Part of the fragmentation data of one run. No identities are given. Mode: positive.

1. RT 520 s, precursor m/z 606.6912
{133.092, 7};{266.175, 9}
{293.207, 8};{298.345, 8}
{298.875, 8};{323.346, 7}
{354.401, 10};{357.878, 7}
{400.730, 7};{558.591, 7}
{563.016, 9};{584.035, 10}
{604.452, 8};{606.690, 100}

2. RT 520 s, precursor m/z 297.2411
{88.075, 23};{104.073, 31}
{105.038, 19};{184.887, 20}
{210.888, 6};{235.891, 10}
{251.918, 9};{253.179, 16}
{255.299, 9};{256.919, 35}
{291.908, 27};{297.241, 100}

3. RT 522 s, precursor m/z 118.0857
{114.973, 24};{118.088, 100}

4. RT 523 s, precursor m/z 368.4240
{127.034, 13};{147.062, 11}
{151.147, 10};{182.891, 10}
{200.235, 15};{200.254, 11}
{203.982, 12};{242.851, 11}
{262.864, 12};{282.819, 12}
{308.900, 12};{310.969, 11}
{366.339, 11};{368.425, 100}

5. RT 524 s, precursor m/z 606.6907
{80.950, 5};{184.893, 4}
{278.908, 5};{298.346, 4}
{305.145, 4};{354.414, 7}
{355.089, 4};{458.696, 3}
{478.117, 3};{519.679, 4}
{603.411, 3};{603.503, 3}
{604.790, 6};{606.692, 100}

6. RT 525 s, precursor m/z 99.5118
{89.006, 100};{97.009, 100}

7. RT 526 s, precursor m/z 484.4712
{127.149, 11};{215.054, 6}
{237.067, 5};{239.156, 5}
{242.891, 9};{265.118, 7}
{272.256, 15};{339.357, 6}
{370.129, 6};{394.723, 7}
{401.785, 6};{435.868, 5}
{454.198, 5};{484.472, 100}

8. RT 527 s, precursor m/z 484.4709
{184.887, 7};{187.002, 10}
{206.971, 9};{272.258, 23}
{284.818, 7};{316.281, 6}
{336.762, 7};{368.764, 7}
{425.861, 8};{441.296, 7}
{445.357, 7};{481.531, 8}
{482.560, 7};{484.470, 100}

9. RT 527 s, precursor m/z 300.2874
{80.948, 36};{97.105, 33}
{104.069, 49};{115.962, 38}
{184.888, 88};{187.122, 33}
{210.882, 52};{231.956, 50}
{233.907, 49};{242.844, 36}
{252.880, 36};{258.898, 36}
{265.717, 29};{300.286, 100}

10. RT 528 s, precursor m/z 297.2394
{90.975, 26};{140.064, 26}
{175.147, 23};{184.887, 32}
{187.108, 20};{241.109, 29}
{243.151, 3};{250.846, 12}
{258.278, 17};{297.240, 100}

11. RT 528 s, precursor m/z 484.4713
{190.899, 5};{238.048, 4}
{239.167, 4};{272.262, 11}
{273.256, 9};{282.251, 4}
{311.214, 6};{316.281, 9}
{317.290, 4};{436.225, 5}
{461.297, 4};{465.397, 4}
{482.491, 5};{484.473, 100}

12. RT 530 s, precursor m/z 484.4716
{104.070, 8};{148.929, 6}
{162.904, 9};{228.100, 10}
{262.081, 7};{272.257, 24}
{273.262, 13};{284.806, 6}
{417.334, 7};{417.867, 7}
{442.300, 7};{451.791, 7}
{481.556, 6};{484.473, 100}

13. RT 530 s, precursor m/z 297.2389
{90.975, 24};{157.088, 25}
{184.887, 29};{196.076, 20}
{215.848, 24};{222.125, 24}
{233.900, 20};{235.988, 34}
{251.909, 25};{252.873, 56}
{258.278, 16};{267.259, 23}
{275.275, 26};{297.239, 100}

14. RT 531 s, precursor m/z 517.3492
{169.917, 7};{182.082, 8}
{185.115, 7};{190.901, 7}
{246.015, 7};{261.107, 6}
{290.856, 6};{320.933, 6}
{402.730, 6};{432.752, 6}
{515.251, 6};{515.380, 10}
{515.412, 8};{517.350, 100}

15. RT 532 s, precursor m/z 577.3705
{125.097, 17};{133.096, 13}
{152.006, 21};{209.029, 13}
{230.043, 14};{234.911, 19}
{254.981, 13};{256.966, 14}
{381.120, 13};{457.348, 100}
{458.352, 39};{459.363, 19}
{499.680, 13};{577.368, 84}

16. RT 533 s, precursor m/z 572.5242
{115.962, 13};{165.056, 31}
{192.120, 15};{228.847, 9}
{272.257, 31};{277.174, 9}
{297.241, 15};{361.792, 11}
{432.739, 12};{433.360, 9}
{460.865, 10};{484.486, 12}
{528.010, 13};{572.524, 100}

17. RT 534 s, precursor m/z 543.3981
{211.208, 17};{236.868, 16}
{251.959, 15};{284.262, 18}
{339.251, 26};{340.253, 34}
{415.188, 18};{415.378, 29}
{442.328, 15};{455.703, 16}
{500.699, 21};{500.868, 21}
{540.397, 18};{543.399, 100}

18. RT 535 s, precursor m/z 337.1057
{156.990, 21};{168.095, 25}
{184.887, 24};{190.901, 22}
{200.856, 21};{232.865, 19}
{242.853, 16};{255.245, 22}
{272.875, 19};{279.190, 24}
{298.132, 20};{324.927, 20}
{335.177, 20};{337.101, 100}

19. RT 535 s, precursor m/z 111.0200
{83.994, 24};{88.003, 63}
{88.067, 18};{89.000, 25}
{97.009, 100};{98.006, 34}
{98.959, 25};{100.014, 87}
{101.008, 26};{106.012, 23}
{106.035, 28};{107.012, 27}
{109.016, 49};{111.022, 31}

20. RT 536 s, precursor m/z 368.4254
{104.965, 6};{158.158, 8}
{176.027, 4};{188.973, 8}
{242.256, 11};{282.846, 5}
{303.148, 7};{322.806, 6}
{325.139, 9};{346.733, 9}
{365.998, 4};{366.137, 7}
{366.401, 7};{368.423, 100}

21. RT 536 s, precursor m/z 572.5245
{200.955, 12};{211.038, 8}
{267.126, 11};{272.259, 26}
{336.959, 11};{365.880, 11}
{404.343, 9};{407.194, 9}
{481.989, 9};{485.483, 9}
{531.044, 8};{539.502, 10}
{540.477, 8};{572.526, 100}

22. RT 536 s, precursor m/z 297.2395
{82.944, 24};{90.977, 40}
{182.903, 34};{184.893, 35}
{185.886, 36};{193.869, 30}
{215.897, 32};{233.917, 28}
{238.137, 26};{252.888, 40}
{256.926, 29};{259.791, 27}
{264.029, 23};{297.239, 100}

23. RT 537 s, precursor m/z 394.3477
{109.101, 18};{133.980, 19}
{158.964, 18};{161.132, 19}
{256.951, 21};{261.255, 18}
{289.290, 17};{322.253, 16}
{324.265, 17};{327.786, 21}
{345.098, 19};{373.702, 17}
{387.904, 17};{394.348, 100}

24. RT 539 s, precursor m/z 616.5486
{132.987, 15};{308.914, 15}
{333.069, 13};{352.804, 14}
{393.204, 12};{417.285, 13}
{440.955, 14};{483.081, 13}
{485.864, 11};{533.328, 12}
{538.846, 14};{583.463, 15}
{613.461, 11};{616.545, 100}

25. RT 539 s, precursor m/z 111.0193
{88.004, 100};{96.876, 92}
{97.087, 48};{98.957, 63}
{99.915, 29};{99.929, 44}
{100.127, 44};{100.879, 31}

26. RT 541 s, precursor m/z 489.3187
{82.942, 7};{166.056, 6}
{241.215, 8};{280.875, 6}
{295.159, 13};{305.791, 6}
{342.790, 7};{346.751, 6}
{354.801, 6};{369.299, 100}
{370.303, 19};{371.304, 9}
{487.373, 12};{489.318, 37}

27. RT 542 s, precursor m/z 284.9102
{115.960, 43};{143.061, 45}
{186.826, 51};{192.871, 100}
{194.875, 37};{215.899, 40}
{228.896, 55};{233.897, 93}
{238.883, 62};{243.881, 53}
{261.892, 45};{263.884, 49}
{279.910, 62};{281.901, 66}

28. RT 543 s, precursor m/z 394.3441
{90.977, 20};{151.011, 19}
{172.114, 16};{190.902, 17}
{207.214, 18};{226.739, 20}
{232.914, 18};{235.140, 19}
{252.989, 17};{322.250, 16}
{339.321, 18};{378.197, 18}
{378.340, 18};{394.348, 100}

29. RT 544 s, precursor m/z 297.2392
{92.979, 17};{158.937, 16}
{168.044, 22};{184.889, 14}
{186.994, 17};{233.900, 16}
{242.210, 20};{251.908, 17}
{252.882, 16};{252.996, 4}
{254.189, 17};{279.177, 12}
{290.074, 13};{297.239, 100}

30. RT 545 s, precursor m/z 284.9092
{85.098, 28};{90.975, 35}
{216.926, 35};{218.913, 37}
{220.867, 49};{228.897, 50}
{233.900, 34};{235.892, 35}
{238.874, 39};{243.881, 35}
{253.884, 30};{261.894, 100}
{262.896, 30};{266.262, 38}

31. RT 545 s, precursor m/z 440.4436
{107.968, 15};{148.936, 18}
{170.997, 16};{180.868, 14}
{226.957, 15};{272.256, 15}
{300.306, 14};{315.163, 13}
{346.780, 15};{351.349, 17}
{389.703, 17};{398.226, 14}
{438.532, 14};{440.444, 100}

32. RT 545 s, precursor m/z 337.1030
{97.064, 33};{133.103, 28}
{142.937, 18};{169.024, 22}
{183.170, 7};{199.096, 25}
{263.841, 19};{284.305, 19}
{298.312, 26};{318.885, 12}
{319.283, 31};{337.106, 100}

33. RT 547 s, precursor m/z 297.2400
{89.905, 9};{90.977, 76}
{151.152, 56};{158.979, 76}
{159.968, 80};{184.890, 99}
{185.892, 76};{192.873, 55}
{202.898, 89};{213.177, 53}
{233.867, 100};{251.908, 56}
{252.878, 73}

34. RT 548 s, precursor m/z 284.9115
{137.069, 29};{192.874, 27}
{210.883, 52};{215.889, 33}
{220.868, 37};{233.893, 24}
{233.931, 23};{244.884, 29}
{245.882, 58};{261.896, 100}
{263.900, 24};{269.915, 35}
{279.902, 54};{283.291, 23}

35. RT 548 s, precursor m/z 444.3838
{109.099, 32};{190.907, 32}
{215.039, 38};{240.235, 43}
{241.233, 26};{262.217, 100}
{263.224, 49};{352.675, 29}
{353.174, 32};{354.172, 33}
{390.226, 43};{442.302, 51}
{442.455, 29};{444.380, 95}

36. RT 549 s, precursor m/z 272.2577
{104.069, 11};{181.056, 13}
{190.899, 10};{230.143, 14}
{272.258, 100}

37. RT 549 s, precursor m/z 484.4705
{80.954, 27};{99.114, 24}
{146.999, 22};{148.934, 23}
{193.855, 22};{252.875, 26}
{272.262, 60};{290.829, 21}
{302.242, 25};{316.282, 46}
{361.801, 20};{441.298, 67}
{481.552, 23};{484.467, 100}

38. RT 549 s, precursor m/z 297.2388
{90.973, 40};{171.080, 25}
{184.890, 34};{233.898, 44}
{251.915, 21};{252.872, 32}
{254.931, 15};{262.809, 4}
{297.236, 100}

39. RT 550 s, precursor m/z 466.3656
{132.984, 20};{135.116, 25}
{168.039, 22};{208.177, 27}
{228.962, 18};{262.848, 20}
{276.163, 19};{284.812, 24}
{352.797, 21};{421.349, 18}
{423.248, 20};{458.850, 18}
{464.377, 18};{466.367, 100}

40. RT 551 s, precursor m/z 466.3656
{187.018, 17};{219.202, 11}
{227.233, 15};{283.181, 13}
{285.819, 11};{301.103, 14}
{302.813, 12};{322.270, 17}
{373.894, 18};{401.243, 16}
{449.377, 15};{452.370, 13}
{463.396, 11};{466.367, 100}

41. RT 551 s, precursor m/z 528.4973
{90.977, 15};{158.967, 13}
{190.905, 29};{208.909, 13}
{224.159, 20};{272.258, 41}
{273.263, 14};{280.920, 19}
{326.007, 17};{327.006, 14}
{430.976, 19};{462.404, 19}
{490.375, 18};{528.498, 100}

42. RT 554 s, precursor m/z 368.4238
{173.114, 13};{184.888, 9}
{185.887, 10};{210.109, 14}
{233.017, 11};{253.875, 13}
{282.819, 15};{283.904, 8}
{285.302, 11};{293.929, 14}
{349.021, 11};{354.981, 20}
{366.369, 24};{368.426, 100}

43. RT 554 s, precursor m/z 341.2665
{79.993, 27};{118.862, 69}
{162.904, 58};{190.907, 29}
{205.196, 41};{214.148, 43}
{291.932, 48};{302.961, 49}
{308.237, 46};{318.145, 69}
{320.926, 54};{334.159, 100}
{338.413, 51};{341.263, 71}

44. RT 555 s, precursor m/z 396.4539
{80.947, 13};{90.977, 18}
{104.014, 19};{136.051, 14}
{142.940, 10};{182.893, 15}
{188.906, 11};{192.002, 13}
{269.099, 13};{271.904, 12}
{331.193, 12};{356.830, 11}
{379.315, 15};{396.453, 100}

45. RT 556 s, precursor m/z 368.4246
{90.975, 13};{158.962, 13}
{180.869, 12};{181.088, 12}
{190.921, 13};{190.995, 19}
{191.023, 17};{214.136, 10}
{268.261, 12};{282.820, 14}
{324.794, 15};{326.072, 15}
{350.359, 11};{368.425, 100}

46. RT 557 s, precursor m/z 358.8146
{120.077, 40};{158.997, 40}
{160.908, 33};{163.071, 35}
{184.891, 39};{188.905, 38}
{190.902, 100};{192.901, 33}
{244.847, 26};{317.141, 35}
{352.151, 23};{353.159, 28}
{357.130, 50};{357.223, 44}

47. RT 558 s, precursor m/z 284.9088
{80.947, 43};{90.981, 53}
{115.964, 100};{163.910, 57}
{202.867, 43};{216.928, 40}
{220.868, 48};{233.901, 52}
{238.883, 49};{261.896, 78}
{262.899, 43};{279.900, 39}
{280.910, 50};{283.291, 48}

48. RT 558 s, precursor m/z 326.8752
{90.979, 66};{156.995, 34}
{158.965, 43};{172.984, 33}
{216.134, 28};{243.879, 39}
{249.915, 42};{257.033, 38}
{261.895, 100};{263.891, 55}
{267.262, 43};{270.143, 30}
{279.898, 28};{286.832, 28}

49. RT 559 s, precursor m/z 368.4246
{90.977, 9};{133.085, 9}
{158.964, 10};{180.919, 8}
{190.899, 8};{200.240, 12}
{242.860, 8};{242.934, 10}
{252.869, 7};{282.275, 8}
{320.940, 7};{347.985, 10}
{366.135, 7};{368.425, 100}

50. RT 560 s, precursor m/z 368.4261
{106.952, 13};{109.935, 14}
{184.887, 9};{218.881, 14}
{234.004, 14};{252.882, 9}
{300.816, 9};{309.967, 12}
{321.871, 9};{321.903, 9}
{324.806, 10};{366.144, 11}
{366.387, 10};{368.425, 100}

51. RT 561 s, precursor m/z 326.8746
{90.978, 39};{116.973, 31}
{158.966, 100};{160.910, 50}
{162.911, 33};{202.876, 45}
{215.896, 29};{216.880, 27}
{217.882, 28};{220.877, 30}
{233.901, 32};{243.883, 51}
{261.891, 60};{302.882, 33}

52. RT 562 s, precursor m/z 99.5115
{98.006, 100}

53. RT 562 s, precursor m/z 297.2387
{119.113, 24};{155.143, 31}
{233.896, 31};{250.881, 23}
{252.870, 26};{258.189, 20}
{297.240, 100}

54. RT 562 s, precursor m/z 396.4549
{90.979, 17};{187.078, 14}
{208.935, 14};{226.957, 12}
{284.859, 12};{289.092, 12}
{296.864, 14};{304.913, 16}
{316.147, 12};{321.119, 13}
{356.180, 13};{380.396, 16}
{394.347, 100};{396.457, 70}

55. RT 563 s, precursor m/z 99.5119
{96.081, 23};{99.512, 100}

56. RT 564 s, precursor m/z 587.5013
{107.966, 29};{158.959, 37}
{164.919, 29};{184.889, 30}
{214.154, 38};{339.156, 36}
{418.956, 30};{460.367, 43}
{463.281, 35};{493.378, 35}
{503.662, 33};{541.795, 41}
{584.444, 36};{587.500, 100}

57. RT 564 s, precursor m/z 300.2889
{90.974, 43};{104.068, 15}
{184.890, 70};{230.873, 20}
{233.026, 13};{235.900, 36}
{237.895, 14};{242.851, 27}
{243.880, 22};{253.875, 15}
{254.198, 15};{257.924, 25}
{258.892, 22};{300.291, 100}

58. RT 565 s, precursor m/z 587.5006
{113.059, 18};{169.032, 15}
{176.909, 16};{184.886, 17}
{190.908, 17};{226.952, 27}
{247.279, 15};{291.898, 16}
{295.971, 15};{305.250, 16}
{315.282, 17};{397.200, 17}
{507.435, 15};{587.497, 100}

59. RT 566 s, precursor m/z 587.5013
{248.854, 20};{250.863, 26}
{252.206, 21};{284.819, 33}
{305.243, 22};{346.789, 19}
{352.913, 25};{378.762, 24}
{399.215, 22};{418.375, 24}
{427.726, 20};{451.208, 22}
{518.398, 20};{587.500, 100}

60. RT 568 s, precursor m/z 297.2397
{80.945, 29};{87.976, 48}
{90.992, 23};{91.979, 31}
{184.889, 38};{192.035, 51}
{205.903, 21};{206.874, 37}
{233.895, 31};{251.915, 56}
{252.882, 35};{256.910, 42}
{297.242, 100}

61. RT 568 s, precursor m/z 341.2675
{131.002, 40};{150.805, 21}
{156.978, 26};{163.908, 25}
{190.907, 14};{206.888, 11}
{217.143, 26};{226.856, 3}
{299.897, 18};{305.177, 20}
{311.148, 22};{318.141, 31}
{339.127, 18};{341.264, 100}

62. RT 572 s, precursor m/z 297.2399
{184.887, 47};{184.912, 17}
{252.872, 29};{256.260, 42}
{297.239, 100}

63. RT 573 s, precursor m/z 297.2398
{78.871, 5};{80.947, 26}
{184.888, 23};{206.865, 27}
{231.962, 32};{238.908, 17}
{243.896, 23};{247.273, 7}
{251.906, 19};{252.875, 25}
{295.147, 27};{297.240, 100}

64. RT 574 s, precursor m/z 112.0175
{109.020, 100}

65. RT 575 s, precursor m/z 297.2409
{167.050, 64};{182.895, 47}
{184.884, 98};{190.905, 39}
{233.123, 43};{233.898, 57}
{252.885, 32};{253.176, 40}
{297.238, 100}

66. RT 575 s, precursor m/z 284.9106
{80.947, 55};{90.975, 54}
{116.967, 47};{192.874, 45}
{222.870, 47};{229.893, 48}
{233.897, 79};{243.117, 51}
{243.155, 46};{243.885, 48}
{243.918, 46};{261.896, 48}
{263.913, 58};{279.909, 100}

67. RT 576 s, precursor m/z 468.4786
{104.069, 8};{136.973, 7}
{184.894, 10};{272.255, 9}
{273.260, 7};{277.913, 7}
{284.814, 10};{300.288, 21}
{302.847, 6};{303.990, 7}
{384.782, 7};{458.922, 7}
{466.532, 14};{468.475, 100}

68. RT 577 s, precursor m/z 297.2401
{90.975, 22};{117.955, 21}
{176.006, 29};{184.889, 24}
{215.891, 25};{252.878, 19}
{297.239, 100}

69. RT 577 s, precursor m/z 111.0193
{100.865, 56};{109.020, 100}

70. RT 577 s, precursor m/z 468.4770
{104.068, 12};{218.922, 9}
{267.155, 11};{272.255, 15}
{273.259, 14};{300.293, 20}
{379.799, 10};{447.520, 9}
{451.372, 9};{465.989, 10}
{466.165, 9};{466.486, 12}
{466.525, 15};{468.477, 100}

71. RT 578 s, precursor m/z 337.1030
{88.978, 26};{93.065, 23}
{152.870, 21};{154.947, 25}
{179.153, 37};{184.888, 33}
{233.184, 24};{267.168, 19}
{269.869, 34};{293.220, 18}
{311.137, 24};{319.276, 57}
{334.933, 19};{337.104, 100}

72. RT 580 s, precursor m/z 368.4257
{88.997, 11};{116.986, 10}
{154.994, 9};{158.964, 9}
{160.910, 14};{162.906, 13}
{176.986, 10};{184.892, 14}
{234.890, 15};{252.874, 10}
{284.829, 17};{320.860, 15}
{350.281, 11};{368.427, 100}

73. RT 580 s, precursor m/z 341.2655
{80.950, 35};{184.896, 22}
{190.902, 22};{204.027, 19}
{216.930, 21};{274.816, 19}
{323.321, 21};{339.285, 19}
{341.265, 100}

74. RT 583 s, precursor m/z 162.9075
{100.955, 67};{109.024, 34}
{114.958, 55};{115.967, 85}
{132.962, 73};{135.044, 100}
{135.973, 96};{162.909, 97}

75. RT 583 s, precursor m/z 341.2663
{80.949, 47};{206.874, 21}
{211.078, 31};{217.032, 52}
{228.172, 47};{256.158, 46}
{273.138, 40};{287.199, 51}
{302.225, 38};{316.126, 22}
{316.798, 36};{323.314, 32}
{339.255, 29};{341.268, 100}

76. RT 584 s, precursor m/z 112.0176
{89.003, 74};{98.005, 73}
{98.965, 44};{100.018, 100}
{102.040, 31};{107.018, 88}
{109.912, 36};{110.014, 22}

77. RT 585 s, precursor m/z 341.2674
{80.945, 29};{116.095, 12}
{161.959, 24};{162.911, 21}
{174.940, 10};{189.997, 35}
{203.046, 29};{221.134, 24}
{306.119, 15};{311.134, 11}
{313.132, 19};{339.358, 19}
{341.265, 100}

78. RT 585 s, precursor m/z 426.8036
{76.073, 100};{90.976, 52}
{167.146, 54};{170.870, 63}
{184.893, 66};{258.889, 52}
{290.077, 58};{358.210, 64}
{358.880, 50};{409.429, 50}
{421.790, 56};{424.491, 95}
{424.775, 52};{425.218, 48}

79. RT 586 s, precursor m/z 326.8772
{90.976, 100};{150.957, 35}
{158.965, 54};{238.890, 40}
{244.847, 25};{244.883, 35}
{249.190, 40};{251.071, 27}
{261.903, 29};{279.909, 31}
{302.920, 23};{325.222, 32}
{325.264, 29};{325.315, 25}

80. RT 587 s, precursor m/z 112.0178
{83.059, 91};{97.007, 91}
{106.019, 100};{108.011, 14}

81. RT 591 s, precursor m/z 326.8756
{90.976, 100};{137.096, 33}
{158.962, 26};{159.971, 22}
{190.902, 25};{217.878, 23}
{230.870, 30};{232.863, 22}
{243.173, 24};{263.891, 21}
{283.184, 25};{283.924, 23}
{284.826, 24};{285.809, 26}

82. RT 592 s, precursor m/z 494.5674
{120.984, 20};{158.967, 39}
{169.042, 18};{190.910, 20}
{191.908, 17};{225.220, 19}
{241.283, 18};{242.854, 40}
{310.832, 23};{343.324, 17}
{361.331, 18};{429.302, 17}
{450.398, 21};{494.564, 100}

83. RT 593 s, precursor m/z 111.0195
{79.998, 92};{88.002, 87}
{97.009, 98};{98.888, 81}
{100.012, 100};{106.018, 69}

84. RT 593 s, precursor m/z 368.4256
{191.001, 8};{200.240, 7}
{200.856, 7};{203.049, 8}
{226.954, 7};{250.966, 6}
{252.879, 11};{287.157, 10}
{303.006, 6};{320.193, 10}
{324.108, 9};{324.804, 10}
{347.885, 8};{368.426, 100}

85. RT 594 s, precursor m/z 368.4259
{107.968, 7};{158.964, 8}
{182.885, 7};{184.888, 7}
{200.234, 7};{202.901, 7}
{252.875, 6};{269.108, 6}
{281.033, 6};{317.000, 6}
{322.192, 7};{324.816, 11}
{341.191, 8};{368.424, 100}

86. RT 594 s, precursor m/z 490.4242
{158.965, 27};{216.925, 29}
{226.951, 48};{295.089, 27}
{314.805, 27};{315.836, 32}
{318.786, 27};{352.812, 30}
{361.800, 24};{408.794, 29}
{448.421, 24};{453.783, 24}
{475.404, 33};{490.421, 100}

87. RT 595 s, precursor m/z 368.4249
{105.006, 9};{184.890, 20}
{186.144, 6};{252.879, 8}
{253.926, 6};{271.878, 5}
{282.271, 11};{310.132, 7}
{319.013, 7};{320.869, 9}
{324.326, 9};{366.680, 7}
{366.809, 7};{368.425, 100}

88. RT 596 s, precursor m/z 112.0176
{88.009, 95};{95.061, 78}
{97.013, 52};{100.018, 84}
{100.869, 100};{109.086, 15}
{109.883, 36};{110.014, 64}

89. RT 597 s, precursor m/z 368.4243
{176.907, 13};{200.243, 16}
{220.937, 21};{221.971, 18}
{246.995, 19};{266.824, 13}
{271.177, 13};{281.907, 15}
{310.857, 14};{325.846, 14}
{340.890, 19};{341.805, 16}
{344.187, 14};{368.426, 100}

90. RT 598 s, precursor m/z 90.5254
{77.998, 18};{79.017, 42}
{84.946, 20};{87.009, 17}
{87.970, 13};{88.003, 40}
{88.022, 100};{88.093, 7}
{88.114, 8};{89.001, 11}

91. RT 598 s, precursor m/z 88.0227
{77.998, 88};{78.956, 44}
{79.018, 100};{84.005, 86}
{86.008, 80};{88.025, 76}

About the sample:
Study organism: Homo sapiens
Acquired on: maXis
Study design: Personal beauty products brought in by volunteers were analysed by LC-MS/MS to catalogue ingredients that later appear on skin. The products were sampled before the study (T0) and when volunteers returned to their normal routine (weeks 7-9). Each run is one product from one volunteer.
Material: personal beauty product
Method: UPLC-Q-TOF maXis positive mode
Project: Personal Beauty products used during T0 and T7-T9
Repository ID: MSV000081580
